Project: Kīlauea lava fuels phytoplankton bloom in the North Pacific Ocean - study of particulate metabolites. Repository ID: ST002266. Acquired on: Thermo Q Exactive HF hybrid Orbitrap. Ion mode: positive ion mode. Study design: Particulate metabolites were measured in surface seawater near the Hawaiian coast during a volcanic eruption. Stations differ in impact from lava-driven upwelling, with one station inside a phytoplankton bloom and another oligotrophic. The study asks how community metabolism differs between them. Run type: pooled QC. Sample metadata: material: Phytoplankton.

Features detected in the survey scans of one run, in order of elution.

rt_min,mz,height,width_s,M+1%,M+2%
2.56,197.1538,4.3e4,124,-,-
2.56,198.1853,4.3e4,13,-,-
2.56,315.0954,4.2e4,30,-,-
2.56,165.0458,4.1e4,25,-,-
2.56,263.0512,3.8e4,7,-,-
2.56,274.0895,3.8e4,6,-,-
2.56,302.9141,3.8e4,4,-,-
2.56,109.0421,3.8e4,7,-,-
2.56,324.2169,3.6e4,11,-,-
2.56,111.1172,3.3e4,9,-,-
2.56,174.1279,3.2e4,9,-,-
2.56,200.0377,3.2e4,7,-,-
2.56,288.9194,3.2e4,7,-,-
2.57,139.9824,9.6e4,187,-,-
2.57,100.0333,5.0e4,120,-,-
2.57,249.1850,4.9e4,29,-,-
2.57,238.0674,4.8e4,15,-,-
2.57,134.0966,3.9e4,21,-,-
2.57,331.0727,3.5e4,3,-,-
2.57,105.0036,3.4e4,10,-,-
2.58,217.0887,2.8e5,28,-,-
2.58,142.9964,9.2e4,29,-,-
2.58,186.1852,5.9e4,23,-,-
2.58,169.0661,4.3e4,15,-,-
2.58,101.5280,4.1e4,40,-,-
2.58,161.9697,4.0e4,19,-,-
2.58,278.9104,3.4e4,35,-,-
2.59,176.5538,5.8e5,25,-,-
2.59,245.1860,1.8e5,4,-,-
2.59,213.2821,6.6e4,14,-,-
2.59,111.5221,6.1e4,6,-,-
2.59,227.2007,4.6e4,24,-,-
2.59,239.0334,3.7e4,13,-,-
2.59,167.0704,3.6e4,32,-,-
2.59,159.5597,3.5e4,16,-,-
2.60,159.0304,1.7e5,29,-,-
2.60,124.0872,3.4e4,21,-,-
2.61,295.1654,7.3e4,5,-,-
2.61,256.0442,5.1e4,7,-,-
2.61,258.0428,4.6e4,6,-,-
2.61,179.1309,4.4e4,4,-,-
2.61,370.0665,4.2e4,26,-,-
2.61,230.1054,4.1e4,4,-,-
2.61,132.1021,3.9e4,32,-,-
2.61,273.9549,3.7e4,22,-,-
2.61,166.9908,3.3e4,17,-,-
2.62,191.0308,4.9e4,3,-,-
2.63,130.0081,5.8e5,346,-,-
2.63,214.2550,1.5e5,3,-,-
2.63,214.9015,6.6e4,21,-,-
2.63,97.9693,4.6e4,64,-,-
2.63,279.0305,3.6e4,24,-,-
2.64,206.0675,5.9e4,4,-,-
2.64,190.0581,3.8e4,10,-,-
2.64,171.9595,3.3e4,9,-,-
2.64,125.0712,3.0e4,3,-,-
2.65,228.0688,5.0e5,270,-,-
2.65,213.9250,1.3e5,8,-,-
2.65,196.5495,4.8e4,21,-,-
2.65,230.0847,3.8e4,78,-,-
2.66,132.0037,1.1e5,525,-,-
2.66,291.1056,4.1e4,57,-,-
2.66,230.0646,3.0e4,9,-,-
2.67,274.1219,4.0e4,31,-,-
2.67,129.0536,3.6e4,52,-,-
2.68,104.1074,3.4e4,17,-,-
2.69,102.0135,2.0e5,230,-,-
2.69,103.0507,3.7e4,126,-,-
2.69,128.0708,3.1e4,15,-,-
2.69,118.9676,3.1e4,4,-,-
2.70,130.9666,3.2e5,160,-,-
2.70,110.5222,2.0e5,19,-,-
2.70,154.9670,3.8e4,78,-,-
2.70,222.9198,3.2e4,7,-,-
2.71,111.5218,5.9e4,6,-,-
2.71,221.1538,3.5e4,9,-,-
2.71,127.9824,3.5e4,74,-,-
2.72,245.9155,4.0e4,138,-,-
2.73,199.9967,4.3e4,66,-,-
2.73,90.5075,3.8e4,15,-,-
2.73,121.0650,3.7e4,60,-,-
2.73,331.9160,3.2e4,8,-,-
2.75,195.0877,9.9e4,382,-,-
2.75,115.0757,8.2e4,99,-,-
2.76,99.5316,4.3e5,211,-,-
2.76,150.0142,3.8e5,217,-,-
2.76,99.0142,7.7e4,8,-,-
2.77,94.5459,1.3e5,20,-,-
2.77,196.5497,3.5e4,7,-,-
2.77,210.1065,3.2e4,2,-,-
2.78,116.0022,3.9e5,274,-,-
2.78,302.9142,3.3e4,6,-,-
2.79,371.2278,2.6e5,5,19,-
2.79,416.2855,1.5e5,5,-,-
2.79,248.0505,9.6e4,168,-,-
2.79,108.0579,8.4e4,321,-,-
2.79,111.0442,5.2e4,6,-,-
2.79,140.5338,3.1e4,6,-,-
2.79,118.9676,3.1e4,20,-,-
2.80,393.2097,2.0e5,5,17,-
2.80,110.5190,3.1e4,12,-,-
2.81,137.1326,3.5e4,19,-,-
2.81,111.0556,3.4e4,90,-,-
2.81,125.0027,3.2e4,12,-,-
2.83,295.1655,4.7e4,5,-,-
2.83,292.8856,3.1e4,7,-,-
2.84,157.9739,3.8e4,59,-,-
2.84,135.9702,3.7e4,19,-,-
2.84,283.0060,3.1e4,50,-,-
2.84,214.2530,1.1e5,5,-,-
2.84,280.9931,3.3e4,28,-,-
2.85,122.0195,3.7e5,175,-,-
2.85,137.9983,3.1e4,10,-,-
2.86,99.0142,9.0e4,9,-,-
2.86,198.0011,4.1e4,156,-,-
2.86,160.0178,3.5e4,32,-,-
2.86,340.0721,3.4e4,13,-,-
2.88,105.9542,4.2e4,20,-,-
2.89,288.9391,3.1e4,10,-,-
2.90,152.0418,3.5e4,13,-,-
2.90,120.0327,3.1e4,20,-,-
2.91,402.2335,1.4e5,4,25,-
2.91,169.1223,1.1e5,7,-,-
2.91,146.0934,7.5e4,4,-,-
2.91,329.1344,6.3e4,4,-,-
2.91,177.1324,5.7e4,4,-,-
2.94,148.0185,4.6e5,221,-,-
2.94,147.0805,3.7e4,16,-,-
2.95,109.0421,3.1e4,12,-,-
2.96,111.5220,5.1e4,10,-,-
2.96,141.0543,3.4e4,37,-,-
2.97,284.8699,3.2e4,14,-,-
2.99,185.1148,6.3e5,4,11,-
2.99,208.1908,2.1e5,4,-,-
2.99,180.1594,1.2e5,5,-,-
2.99,107.0707,1.1e5,5,-,-
3.00,190.0322,1.4e5,4,-,-
3.00,98.9847,7.2e4,12,-,-
3.00,114.9646,7.2e4,158,-,-
3.00,207.0589,6.3e4,4,-,-
3.00,220.9349,5.2e4,15,-,-
3.00,252.1167,4.0e4,4,-,-
3.01,325.1760,1.9e5,5,18,-
3.04,416.2129,5.9e4,5,-,-
3.06,214.2572,6.0e4,7,-,-
3.06,149.0962,3.6e4,39,-,-
3.07,99.0142,7.3e4,6,-,-
3.07,219.0789,3.7e4,4,-,-
3.07,151.0915,1.7e5,4,-,-
3.07,197.0973,1.3e5,4,-,-
3.07,329.0397,3.1e4,4,-,-
3.08,158.5491,4.0e4,3,-,-
3.08,249.1850,3.3e4,44,-,-
3.09,218.0727,2.1e5,4,-,-
3.09,178.0801,7.4e4,5,-,-
3.09,241.1488,4.5e4,4,-,-
3.09,275.0642,3.6e4,4,-,-
3.09,181.0860,3.3e4,13,-,-
3.10,149.0790,5.2e4,4,-,-
3.10,245.0954,5.2e4,171,-,-
3.10,278.9104,3.4e4,7,-,-
3.11,167.0704,3.3e4,21,-,-
3.11,273.9548,3.1e4,47,-,-
3.12,113.0964,3.7e4,56,-,-
3.13,140.9956,3.6e4,14,-,-
3.14,280.9931,3.4e4,104,-,-
3.15,222.0984,5.7e4,5,-,-
3.17,99.0141,7.7e4,3,-,-
3.20,439.1018,1.1e5,5,-,-
3.21,99.0141,7.9e4,3,-,-
3.21,111.5213,4.9e4,4,-,-
3.21,214.2575,4.6e4,4,-,-
3.21,185.1173,3.1e4,10,-,-
3.22,217.9893,3.3e4,7,-,-
3.22,127.0391,3.2e4,6,-,-
3.23,196.5496,3.3e4,11,-,-
3.24,243.2067,1.6e5,4,-,-
3.24,211.0617,5.8e4,169,-,-
3.25,102.9707,2.7e5,23,-,-
3.26,90.5075,3.1e4,6,-,-
3.27,94.5459,1.1e5,9,-,-
3.27,227.2007,3.3e4,47,-,-
3.28,393.1530,4.8e4,4,-,-
3.30,111.5220,4.4e4,8,-,-
3.31,334.1398,4.6e4,4,-,-
3.31,288.9390,3.3e4,12,-,-
3.31,392.2875,3.2e4,9,-,-
3.36,111.5222,5.1e4,15,-,-
3.36,124.0698,3.1e4,5,-,-
3.39,99.0142,9.1e4,5,-,-
3.39,197.0808,3.4e4,5,-,-
3.39,186.9713,3.2e4,18,-,-
3.40,179.0703,3.2e4,6,-,-
3.41,119.0859,4.6e4,23,-,-
3.41,185.1171,4.2e4,12,-,-
3.41,176.0134,2.9e5,355,-,-
3.41,213.9270,6.0e4,3,-,-
3.41,214.2571,5.2e4,9,-,-
3.44,94.5459,1.2e5,16,-,-
3.44,213.9238,1.1e5,3,-,-
